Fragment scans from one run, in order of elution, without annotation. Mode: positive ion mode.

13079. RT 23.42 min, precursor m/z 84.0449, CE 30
[53.003, 8]
[56.050, 267]
[84.045, 999]

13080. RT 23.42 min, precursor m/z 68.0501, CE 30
[67.030, 11]
[68.027, 88]
[68.033, 396]
[68.050, 999]
[68.087, 6]

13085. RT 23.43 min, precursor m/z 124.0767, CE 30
[83.057, 227]
[83.061, 999]
[93.091, 133]

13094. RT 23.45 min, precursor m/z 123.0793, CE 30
[82.053, 999]
[93.020, 23]

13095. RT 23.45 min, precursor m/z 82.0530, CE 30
[50.045, 120]
[54.034, 341]
[55.038, 779]
[67.030, 273]
[82.053, 999]

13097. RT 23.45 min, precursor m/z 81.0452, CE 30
[53.998, 26]
[54.035, 999]
[79.055, 37]
[81.045, 334]

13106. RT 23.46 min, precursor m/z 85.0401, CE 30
[57.034, 9]
[57.053, 9]
[67.055, 9]
[68.025, 7]
[85.040, 999]

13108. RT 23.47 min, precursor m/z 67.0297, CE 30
[67.030, 999]
[67.055, 12]
[67.065, 6]

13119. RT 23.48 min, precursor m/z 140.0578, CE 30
[57.045, 33]
[58.029, 978]
[69.993, 67]
[81.021, 505]
[98.072, 28]
[99.032, 49]
[99.056, 316]
[122.048, 94]
[122.071, 31]
[140.058, 999]

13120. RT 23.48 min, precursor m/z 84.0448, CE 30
[53.003, 10]
[56.050, 320]
[84.045, 999]

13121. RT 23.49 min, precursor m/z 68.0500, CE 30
[67.030, 9]
[68.027, 96]
[68.033, 407]
[68.050, 999]

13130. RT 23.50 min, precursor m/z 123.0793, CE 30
[59.023, 26]
[82.053, 999]
[86.047, 29]
[116.851, 25]

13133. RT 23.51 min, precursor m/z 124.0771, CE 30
[57.932, 94]
[59.909, 87]
[82.053, 138]
[83.056, 247]
[83.061, 999]

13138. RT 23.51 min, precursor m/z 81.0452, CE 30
[54.035, 999]
[79.055, 41]
[81.045, 334]

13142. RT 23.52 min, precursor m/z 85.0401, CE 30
[57.034, 10]
[57.053, 10]
[67.055, 10]
[68.025, 9]
[85.040, 999]

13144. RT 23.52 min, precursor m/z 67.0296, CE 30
[67.030, 999]
[67.055, 12]

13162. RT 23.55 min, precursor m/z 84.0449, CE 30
[53.003, 11]
[56.050, 313]
[84.045, 999]

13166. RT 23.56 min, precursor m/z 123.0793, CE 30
[82.053, 999]
[87.907, 23]
[123.079, 28]

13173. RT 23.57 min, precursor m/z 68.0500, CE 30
[67.030, 8]
[68.027, 90]
[68.033, 407]
[68.050, 999]

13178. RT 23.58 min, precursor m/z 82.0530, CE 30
[54.034, 483]
[55.019, 179]
[55.038, 988]
[67.030, 264]
[82.053, 999]

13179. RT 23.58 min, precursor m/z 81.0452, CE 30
[53.998, 23]
[54.035, 999]
[79.055, 35]
[81.045, 359]

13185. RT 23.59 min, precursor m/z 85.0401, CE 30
[57.034, 15]
[57.053, 13]
[67.055, 10]
[68.025, 9]
[85.040, 999]

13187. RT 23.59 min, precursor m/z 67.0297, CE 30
[67.030, 999]
[67.055, 14]

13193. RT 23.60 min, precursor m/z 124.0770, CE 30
[68.884, 86]
[82.053, 130]
[83.056, 307]
[83.061, 999]

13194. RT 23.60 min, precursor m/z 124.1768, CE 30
[82.053, 156]
[83.056, 264]
[83.061, 999]

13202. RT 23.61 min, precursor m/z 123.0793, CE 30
[82.053, 999]
[111.146, 22]

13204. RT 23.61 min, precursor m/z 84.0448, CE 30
[53.003, 10]
[56.050, 317]
[84.045, 999]

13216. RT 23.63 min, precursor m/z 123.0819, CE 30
[82.053, 164]
[83.056, 242]
[83.061, 999]
[85.120, 119]

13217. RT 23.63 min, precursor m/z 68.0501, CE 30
[67.030, 8]
[68.027, 95]
[68.033, 452]
[68.050, 999]

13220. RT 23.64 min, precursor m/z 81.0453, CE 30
[53.998, 20]
[54.035, 999]
[79.055, 41]
[81.045, 353]

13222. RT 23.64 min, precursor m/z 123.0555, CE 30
[82.053, 999]
[123.055, 23]

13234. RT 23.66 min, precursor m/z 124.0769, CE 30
[82.053, 185]
[83.057, 299]
[83.061, 999]

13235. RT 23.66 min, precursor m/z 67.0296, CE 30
[65.039, 6]
[67.030, 999]

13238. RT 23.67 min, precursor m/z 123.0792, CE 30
[68.068, 25]
[82.053, 999]
[123.079, 46]

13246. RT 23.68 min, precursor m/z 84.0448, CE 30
[53.003, 10]
[56.050, 309]
[84.045, 999]

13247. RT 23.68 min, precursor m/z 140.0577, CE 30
[57.045, 26]
[58.029, 784]
[69.993, 81]
[81.021, 465]
[94.053, 18]
[98.072, 21]
[99.032, 95]
[99.056, 223]
[122.047, 72]
[140.058, 999]

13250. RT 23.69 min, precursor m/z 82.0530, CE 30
[54.035, 399]
[55.032, 173]
[55.038, 999]
[67.030, 200]
[82.053, 868]

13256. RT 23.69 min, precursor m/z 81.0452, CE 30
[53.998, 22]
[54.035, 999]
[79.055, 40]
[81.045, 351]

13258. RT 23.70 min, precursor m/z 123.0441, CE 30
[82.053, 999]

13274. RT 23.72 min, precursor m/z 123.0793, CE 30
[82.053, 999]
[100.108, 22]
[117.076, 22]
[123.079, 30]

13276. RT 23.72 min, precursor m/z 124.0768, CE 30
[76.943, 101]
[82.053, 212]
[83.056, 309]
[83.061, 999]
[101.986, 124]
[107.112, 106]
[112.090, 102]

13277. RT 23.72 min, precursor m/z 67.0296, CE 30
[65.039, 6]
[67.030, 999]

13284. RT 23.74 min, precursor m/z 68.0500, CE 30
[67.030, 7]
[68.027, 109]
[68.033, 469]
[68.050, 999]

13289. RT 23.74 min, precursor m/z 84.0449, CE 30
[53.003, 9]
[56.050, 272]
[84.045, 999]

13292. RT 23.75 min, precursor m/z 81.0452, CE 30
[53.998, 25]
[54.035, 999]
[79.055, 42]
[81.045, 365]

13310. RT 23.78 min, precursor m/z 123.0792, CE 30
[82.053, 999]
[123.079, 32]

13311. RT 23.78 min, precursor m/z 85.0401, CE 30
[56.050, 7]
[57.034, 20]
[57.045, 5]
[57.054, 16]
[57.071, 7]
[67.055, 15]
[68.025, 8]
[85.040, 999]

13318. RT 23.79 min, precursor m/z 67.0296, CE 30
[67.030, 999]
[67.055, 12]

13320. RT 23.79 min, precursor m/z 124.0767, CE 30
[73.062, 100]
[82.053, 296]
[83.056, 336]
[83.061, 999]
[88.944, 113]

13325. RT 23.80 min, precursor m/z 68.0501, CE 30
[67.030, 8]
[68.027, 107]
[68.033, 458]
[68.050, 999]

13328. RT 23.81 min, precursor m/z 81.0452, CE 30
[53.998, 28]
[54.035, 999]
[79.055, 48]
[81.045, 361]

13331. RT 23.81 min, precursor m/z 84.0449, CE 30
[53.003, 10]
[56.050, 308]
[84.045, 999]

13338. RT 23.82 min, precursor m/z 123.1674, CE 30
[82.053, 999]

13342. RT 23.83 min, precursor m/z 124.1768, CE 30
[82.053, 222]
[83.057, 383]
[83.061, 999]

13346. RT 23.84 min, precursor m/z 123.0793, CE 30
[82.053, 999]
[123.079, 24]

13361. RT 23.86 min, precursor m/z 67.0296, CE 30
[65.039, 6]
[67.030, 999]

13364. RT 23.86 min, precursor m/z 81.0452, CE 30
[53.998, 25]
[54.035, 999]
[79.055, 47]
[81.045, 363]

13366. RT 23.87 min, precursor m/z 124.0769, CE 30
[82.053, 176]
[83.056, 220]
[83.061, 999]

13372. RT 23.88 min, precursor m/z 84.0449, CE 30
[53.003, 9]
[56.050, 294]
[84.045, 999]

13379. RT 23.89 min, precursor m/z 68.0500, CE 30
[67.030, 7]
[68.027, 104]
[68.033, 437]
[68.050, 999]

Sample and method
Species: Mus musculus
Instrument: Thermo Q Exactive HF-X Orbitrap
Method: HILIC positive mode
Extract: acetonitrile/methanol/water 4/4/2
Genotype: hepatic Pptc7 knockout
Material: Liver
Treatment: fasting 18 h
Data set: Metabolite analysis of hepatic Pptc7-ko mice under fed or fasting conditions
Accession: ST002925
